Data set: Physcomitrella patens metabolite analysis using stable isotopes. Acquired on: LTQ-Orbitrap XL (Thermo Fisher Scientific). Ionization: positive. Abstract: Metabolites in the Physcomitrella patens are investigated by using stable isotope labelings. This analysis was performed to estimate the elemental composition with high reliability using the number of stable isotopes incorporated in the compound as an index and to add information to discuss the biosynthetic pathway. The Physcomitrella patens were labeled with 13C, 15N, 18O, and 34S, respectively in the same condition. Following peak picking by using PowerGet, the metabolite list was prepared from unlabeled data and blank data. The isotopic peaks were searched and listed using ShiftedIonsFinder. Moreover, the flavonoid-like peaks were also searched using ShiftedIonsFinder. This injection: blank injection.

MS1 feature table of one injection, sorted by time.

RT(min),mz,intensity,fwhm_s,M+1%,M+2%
42.07,188.620,3.5e3,13,-,-
42.12,461.275,7.1e3,72,-,-
42.12,385.259,4.9e3,59,-,-
42.12,299.149,3.8e3,27,-,-
42.12,244.191,3.8e3,30,-,-
42.16,265.216,6.7e3,40,-,-
42.16,345.191,4.2e3,32,-,-
42.21,167.107,4.8e3,64,-,-
42.21,461.294,4.6e3,70,-,-
42.21,169.122,4.0e3,32,-,-
42.21,225.185,3.5e3,27,-,-
42.21,644.401,3.4e3,27,-,-
42.25,172.956,1.4e4,428,-,-
42.25,344.280,8.7e3,48,-,-
42.25,325.201,7.4e3,615,-,-
42.25,442.280,6.6e3,381,-,-
42.25,388.306,5.4e3,155,-,-
42.25,287.149,4.8e3,38,-,-
42.25,299.222,4.6e3,70,-,-
42.25,491.305,4.6e3,24,-,-
42.25,611.168,4.5e3,13,-,-
42.25,678.442,4.3e3,45,-,-
42.25,465.289,4.3e3,21,-,-
42.25,420.223,3.8e3,21,-,-
42.25,188.638,3.6e3,40,-,-
42.29,163.991,5.5e3,264,-,-
42.29,329.232,5.4e3,11,-,-
42.29,376.197,3.6e3,21,-,-
42.34,199.169,1.0e4,19,-,-
42.34,217.180,9.9e3,16,-,-
42.38,318.264,1.3e4,43,-,-
42.38,272.258,6.4e3,11,-,-
42.38,723.481,4.7e3,181,-,-
42.38,171.138,4.2e3,59,-,-
42.43,359.261,1.5e4,625,-,-
42.43,414.285,6.9e3,594,-,-
42.43,255.123,6.5e3,11,-,-
42.43,293.211,6.2e3,407,-,-
42.43,463.310,5.2e3,19,-,-
42.43,524.307,5.1e3,111,-,-
42.43,718.438,4.5e3,35,-,-
42.43,722.432,3.7e3,27,-,-
42.47,488.322,1.7e4,527,-,-
42.47,560.307,5.6e3,16,-,-
42.47,239.128,5.3e3,104,-,-
42.47,690.443,5.0e3,35,-,-
42.47,492.353,4.9e3,164,-,-
42.47,243.123,4.6e3,27,-,-
42.47,521.315,4.5e3,37,-,-
42.47,416.337,3.5e3,21,-,-
42.52,183.102,9.9e3,1290,-,-
42.52,408.223,4.5e3,53,-,-
42.52,456.296,4.3e3,27,-,-
42.52,542.369,4.0e3,37,-,-
42.52,401.253,3.7e3,21,-,-
42.52,342.227,3.5e3,16,-,-
42.52,462.343,3.4e3,27,-,-
42.56,430.316,1.2e4,472,-,-
42.56,452.249,5.0e3,21,-,-
42.56,269.138,4.5e3,53,-,-
42.56,638.411,4.3e3,73,-,-
42.56,185.117,4.1e3,56,-,-
42.61,578.390,9.0e3,214,-,-
42.61,200.972,5.7e3,233,-,-
42.61,410.238,4.2e3,21,-,-
42.65,181.122,8.6e3,549,-,-
42.65,345.191,5.9e3,109,-,-
42.65,399.238,5.8e3,144,-,-
42.65,522.362,3.7e3,21,-,-
42.70,298.082,1.5e4,19,-,-
42.70,224.063,1.4e4,16,-,-
42.70,225.060,9.2e3,13,-,-
42.70,299.079,9.1e3,13,-,-
42.70,198.413,7.2e3,51,-,-
42.70,616.369,7.1e3,347,-,-
42.70,299.258,6.3e3,252,-,-
42.70,646.416,5.1e3,51,-,-
42.70,113.060,4.8e3,51,-,-
42.70,330.290,4.6e3,16,-,-
42.70,281.051,4.5e3,13,-,-
42.70,558.400,3.8e3,13,-,-
42.74,253.216,1.2e4,21,-,-
42.74,311.222,9.7e3,523,-,-
42.74,282.251,5.8e3,29,-,-
42.74,421.263,5.3e3,45,-,-
42.74,324.202,4.7e3,126,-,-
42.74,590.317,4.4e3,19,-,-
42.74,356.243,4.1e3,40,-,-
42.74,244.191,4.1e3,24,-,-
42.74,188.628,3.9e3,86,-,-
42.74,343.248,3.8e3,24,-,-
42.74,433.299,3.4e3,16,-,-
42.78,271.227,1.6e4,21,-,-
42.78,452.286,6.3e3,105,-,-
42.78,500.286,4.9e3,67,-,-
42.78,586.359,4.7e3,99,-,-
42.78,344.316,4.2e3,59,-,-
42.83,382.316,1.5e4,27,-,-
42.83,172.977,3.8e3,24,-,-
42.87,170.096,1.5e4,110,-,-
42.87,365.290,8.5e3,27,-,-
42.87,410.348,5.7e3,21,-,-
42.87,306.264,5.7e3,11,-,-
42.87,297.170,5.3e3,48,-,-
42.87,622.343,4.3e3,56,-,-
42.87,556.348,3.5e3,29,-,-
42.92,574.359,1.1e4,228,-,-
42.92,428.301,7.5e3,347,-,-
42.92,226.155,7.2e3,64,-,-
42.92,676.390,5.7e3,72,-,-
42.92,300.181,5.6e3,32,-,-
42.92,213.112,5.6e3,869,-,-
42.92,508.275,5.1e3,56,-,-
42.92,299.185,4.6e3,27,-,-
42.92,720.417,4.4e3,48,-,-
42.92,690.442,4.4e3,32,-,-
42.92,611.168,4.0e3,21,-,-
42.92,694.438,3.9e3,16,-,-
42.96,416.301,1.1e4,576,-,-
42.96,472.250,1.0e4,247,-,-
42.96,139.075,7.1e3,487,-,-
42.96,342.264,6.3e3,155,-,-
42.96,616.406,5.9e3,139,-,-
42.96,376.288,5.9e3,107,-,-
42.96,544.312,5.2e3,24,-,-
42.96,704.421,5.2e3,59,-,-
42.96,243.123,4.0e3,29,-,-
42.96,405.322,3.5e3,29,-,-
42.96,186.981,3.4e3,32,-,-
43.01,383.243,5.6e3,245,-,-
43.01,481.156,4.2e3,72,-,-
43.01,461.294,4.1e3,59,-,-
43.01,415.233,4.1e3,53,-,-
43.01,622.416,3.4e3,19,-,-
43.05,378.212,1.1e4,48,-,-
43.05,302.233,4.5e3,29,-,-
43.05,426.321,4.4e3,21,-,-
43.10,281.175,4.5e3,16,-,-
43.10,666.406,4.4e3,21,-,-
43.10,638.411,3.8e3,27,-,-
43.10,489.325,3.8e3,35,-,-
43.14,158.154,1.1e4,35,-,-
43.14,370.295,8.7e3,29,-,-
43.14,325.237,8.1e3,48,-,-
43.14,755.536,6.7e3,257,-,-
43.14,187.126,5.3e3,91,-,-
43.14,294.243,4.9e3,16,-,-
43.14,560.307,4.9e3,32,-,-
43.14,163.991,4.6e3,29,-,-
43.14,265.216,4.2e3,45,-,-
43.19,384.311,7.8e3,48,-,-
43.19,446.119,4.7e3,29,-,-
43.19,339.253,4.6e3,29,-,-
43.19,704.458,4.5e3,13,-,-
43.23,723.517,4.3e3,46,-,-
43.27,354.285,9.8e3,13,-,-
43.27,313.201,6.9e3,471,-,-
43.27,708.416,4.7e3,83,-,-
43.32,283.227,8.3e3,43,-,-
43.32,706.437,5.8e3,59,-,-
43.32,369.264,5.3e3,80,-,-
43.32,636.359,5.1e3,118,-,-
43.32,357.191,4.7e3,96,-,-
43.32,267.195,4.3e3,21,-,-
43.32,188.626,4.1e3,107,-,-
43.32,346.186,3.8e3,61,-,-
43.36,277.201,1.2e4,21,-,-
43.36,259.190,1.1e4,13,-,-
43.36,544.348,9.3e3,588,-,-
43.36,650.411,6.3e3,565,-,-
43.36,297.170,5.5e3,29,-,-
43.36,353.233,5.4e3,297,-,-
43.36,522.356,4.5e3,11,-,-
43.36,590.317,4.1e3,19,-,-
43.36,604.442,3.7e3,32,-,-
43.36,252.217,3.6e3,24,-,-
43.36,732.453,3.5e3,27,-,-
43.36,188.634,3.4e3,16,-,-
43.41,322.259,9.2e3,13,-,-
43.41,516.281,4.2e3,19,-,-
43.41,734.469,4.0e3,21,-,-
43.41,172.977,3.7e3,24,-,-
43.45,445.280,6.6e3,131,-,-
43.45,209.154,5.9e3,13,-,-
43.45,287.185,5.0e3,48,-,-
43.45,452.249,4.4e3,51,-,-
43.45,414.249,4.3e3,45,-,-
43.45,139.112,3.9e3,43,-,-
43.50,387.238,7.8e3,61,-,-
43.50,329.232,6.2e3,78,-,-
43.50,353.145,4.7e3,118,-,-
43.50,224.988,4.5e3,61,-,-
43.50,376.288,4.5e3,21,-,-
43.50,280.129,3.7e3,19,-,-
43.54,558.364,9.5e3,222,-,-
43.54,445.175,4.1e3,59,-,-
43.63,443.264,4.9e3,210,-,-
43.63,776.233,4.1e3,32,-,-
43.68,551.504,7.1e3,530,-,-
43.68,315.180,4.0e3,29,-,-
43.72,295.190,1.0e4,93,-,-
43.72,359.207,5.1e3,19,-,-
43.72,512.273,5.0e3,45,-,-
43.77,271.154,9.6e3,825,-,-
43.77,644.591,6.4e3,72,-,-
43.77,481.156,6.0e3,93,-,-
43.77,546.488,5.4e3,115,-,-
43.77,544.312,5.1e3,144,-,-
43.77,385.259,3.9e3,37,-,-
43.81,500.322,9.2e3,484,-,-
43.81,692.422,8.0e3,326,-,-
43.81,149.023,7.7e3,11,-,-
43.81,688.427,5.9e3,35,-,-
43.81,704.422,5.8e3,96,-,-
43.81,622.416,5.3e3,64,-,-
43.81,503.322,5.1e3,29,-,-
43.81,470.311,4.8e3,64,-,-
43.81,375.257,4.4e3,24,-,-
43.85,167.034,1.7e4,13,-,-
43.85,490.338,1.5e4,626,-,-
43.85,528.353,7.6e3,584,-,-
43.85,600.374,5.9e3,120,-,-
43.85,673.481,5.2e3,200,-,-
43.85,520.138,4.6e3,104,-,-
43.85,421.263,4.0e3,59,-,-
43.85,188.623,3.9e3,109,-,-
43.85,299.185,3.8e3,59,-,-
43.85,257.175,3.7e3,27,-,-
43.90,416.264,1.4e4,782,-,-
43.90,602.354,7.1e3,265,-,-
43.90,650.375,6.6e3,572,-,-
43.90,542.333,6.6e3,144,-,-
43.90,618.348,6.6e3,557,-,-
43.90,383.279,6.0e3,29,-,-
43.90,416.228,6.0e3,85,-,-
43.90,558.328,5.9e3,884,-,-
43.90,400.233,5.7e3,59,-,-
43.90,604.333,5.7e3,352,-,-
43.90,660.432,5.5e3,93,-,-
43.90,297.170,5.3e3,24,-,-
43.90,586.431,4.8e3,29,-,-
43.90,720.416,4.7e3,21,-,-
43.90,859.534,4.6e3,142,-,-
43.90,477.289,4.4e3,11,-,-
43.90,492.353,4.4e3,29,-,-
43.90,416.337,4.2e3,29,-,-
43.90,446.119,4.2e3,53,-,-
43.90,680.422,4.1e3,19,-,-
43.90,402.212,4.1e3,32,-,-
43.90,500.286,3.9e3,27,-,-
43.90,188.631,3.5e3,161,-,-
43.94,465.128,1.1e4,433,-,-
43.94,634.416,6.9e3,301,-,-
43.94,253.143,6.2e3,690,-,-
43.94,300.181,5.3e3,112,-,-
43.94,327.180,5.1e3,128,-,-
43.94,702.442,4.5e3,37,-,-
43.94,624.359,4.1e3,19,-,-
43.99,562.359,1.4e4,521,-,-
43.99,280.264,1.1e4,21,-,-
43.99,286.238,1.0e4,13,-,-
43.99,572.343,5.7e3,658,-,-
43.99,427.269,5.0e3,214,-,-
43.99,614.390,4.7e3,45,-,-
43.99,283.190,4.3e3,37,-,-
43.99,400.342,4.0e3,16,-,-
44.03,372.311,1.6e4,16,-,-
44.03,518.333,1.5e4,719,-,-
44.03,546.364,1.4e4,305,-,-
44.03,835.534,1.3e4,464,-,-
44.03,112.018,1.3e4,166,-,-
44.03,474.343,1.1e4,394,-,-
44.03,458.311,1.0e4,228,-,-
44.03,460.327,1.0e4,219,-,-
44.03,602.390,8.9e3,291,-,-
44.03,548.379,8.4e3,477,-,-
44.03,636.395,8.0e3,634,-,-
44.03,309.242,7.9e3,37,-,-
44.03,666.406,7.2e3,32,-,-
44.03,690.406,6.9e3,185,-,-
44.03,632.364,6.9e3,118,-,-
44.03,514.338,6.9e3,573,-,-
44.03,542.369,6.9e3,80,-,-
44.03,674.411,6.8e3,225,-,-
44.03,346.285,6.2e3,469,-,-
44.03,722.432,6.2e3,40,-,-
44.03,282.251,6.1e3,120,-,-
44.03,662.447,6.0e3,45,-,-
44.03,437.435,6.0e3,287,-,-
44.03,652.390,5.9e3,729,-,-
44.03,304.212,5.9e3,168,-,-
44.03,662.375,5.6e3,244,-,-
44.03,606.421,5.4e3,136,-,-
44.03,357.191,5.0e3,59,-,-
44.03,622.343,5.0e3,35,-,-
44.03,604.442,5.0e3,35,-,-
44.03,269.138,4.9e3,67,-,-
44.03,690.442,4.8e3,32,-,-
44.03,342.300,4.8e3,48,-,-
44.03,546.291,4.7e3,101,-,-
44.03,720.453,4.7e3,48,-,-
44.03,644.400,4.6e3,59,-,-
44.03,489.325,4.5e3,27,-,-
44.03,188.628,4.3e3,80,-,-
44.03,572.416,4.3e3,112,-,-
44.03,658.416,4.2e3,24,-,-
44.03,630.421,4.1e3,35,-,-
44.03,188.631,4.1e3,136,-,-
44.03,442.353,4.1e3,19,-,-
44.03,461.275,4.1e3,40,-,-
44.03,521.316,4.0e3,21,-,-
44.03,667.607,3.5e3,32,-,-
44.07,447.278,4.7e3,21,-,-
44.07,299.222,3.4e3,19,-,-
44.12,137.096,7.2e3,741,-,-
44.16,315.195,9.9e3,13,-,-
44.25,446.239,6.2e3,416,-,-
44.25,586.359,4.8e3,180,-,-
44.25,732.453,4.8e3,19,-,-
44.25,674.447,4.7e3,69,-,-
44.25,638.375,4.7e3,19,-,-
44.25,476.249,4.7e3,112,-,-
44.30,456.332,6.9e3,412,-,-
44.30,304.175,6.9e3,611,-,-
44.30,199.975,5.9e3,45,-,-
44.30,355.322,5.5e3,260,-,-
44.30,557.172,4.8e3,24,-,-
44.30,405.322,4.4e3,32,-,-
44.30,236.164,4.4e3,32,-,-
44.30,503.322,4.3e3,37,-,-
44.30,445.175,4.3e3,19,-,-
44.30,188.624,4.0e3,16,-,-
44.30,149.023,3.5e3,40,-,-
44.34,502.338,1.2e4,665,-,-
44.34,329.196,1.1e4,142,-,-
44.34,354.932,1.0e4,431,-,-
44.34,574.322,6.9e3,749,-,-
44.34,704.210,5.4e3,21,-,-
44.34,470.312,5.2e3,40,-,-
44.34,680.386,4.4e3,19,-,-
44.34,188.634,4.1e3,40,-,-
44.34,188.636,3.9e3,11,-,-
44.34,583.206,3.8e3,32,-,-
44.34,253.216,3.5e3,24,-,-
44.39,255.232,1.4e4,37,-,-
44.39,382.243,4.5e3,24,-,-
44.39,673.481,4.1e3,24,-,-
44.43,464.130,1.5e4,389,-,-
44.43,297.206,5.4e3,104,-,-
44.43,187.126,5.1e3,88,-,-
44.43,723.517,4.5e3,21,-,-
44.43,315.180,4.4e3,27,-,-
44.43,556.384,3.7e3,16,-,-
44.48,484.327,4.9e3,56,-,-
44.48,186.981,4.6e3,40,-,-
44.52,690.443,4.5e3,24,-,-
44.52,139.112,4.3e3,70,-,-
44.52,293.211,4.1e3,59,-,-
44.52,296.230,4.0e3,11,-,-
44.52,512.307,3.7e3,21,-,-
44.56,340.285,1.3e4,19,-,-
44.56,496.312,5.5e3,94,-,-
44.56,530.296,5.3e3,59,-,-
44.56,520.276,5.1e3,150,-,-
44.56,405.268,5.0e3,35,-,-
44.56,243.123,4.8e3,144,-,-
44.56,576.411,4.5e3,67,-,-
44.56,518.405,4.1e3,29,-,-
44.56,241.216,4.0e3,27,-,-
44.56,461.294,4.0e3,40,-,-
44.56,638.411,3.3e3,19,-,-
44.61,514.301,5.2e3,128,-,-
44.61,353.145,5.1e3,72,-,-
44.61,386.327,5.0e3,196,-,-
44.61,667.176,4.5e3,21,-,-
44.61,288.217,3.9e3,21,-,-
44.61,456.296,3.7e3,32,-,-
44.65,836.537,7.8e3,507,-,-
44.65,241.143,5.2e3,215,-,-
44.65,468.280,5.0e3,64,-,-
44.65,521.136,4.4e3,19,-,-
44.65,188.622,3.4e3,29,-,-
44.70,676.390,4.7e3,80,-,-
44.70,622.344,4.5e3,51,-,-
44.70,762.464,3.8e3,40,-,-
44.74,385.295,8.2e3,48,-,-
44.74,416.228,5.1e3,72,-,-
44.74,290.160,4.9e3,72,-,-
44.74,376.197,4.8e3,43,-,-
44.74,482.154,3.4e3,21,-,-
44.79,289.165,5.2e3,483,-,-
44.79,274.165,3.7e3,32,-,-
44.83,575.503,6.0e3,490,-,-
44.83,560.307,4.6e3,124,-,-
44.83,367.284,4.6e3,19,-,-
44.83,414.249,4.5e3,43,-,-
44.88,445.175,4.1e3,13,-,-
44.88,590.317,3.6e3,21,-,-
44.88,443.264,3.5e3,16,-,-
44.92,355.285,5.9e3,46,-,-
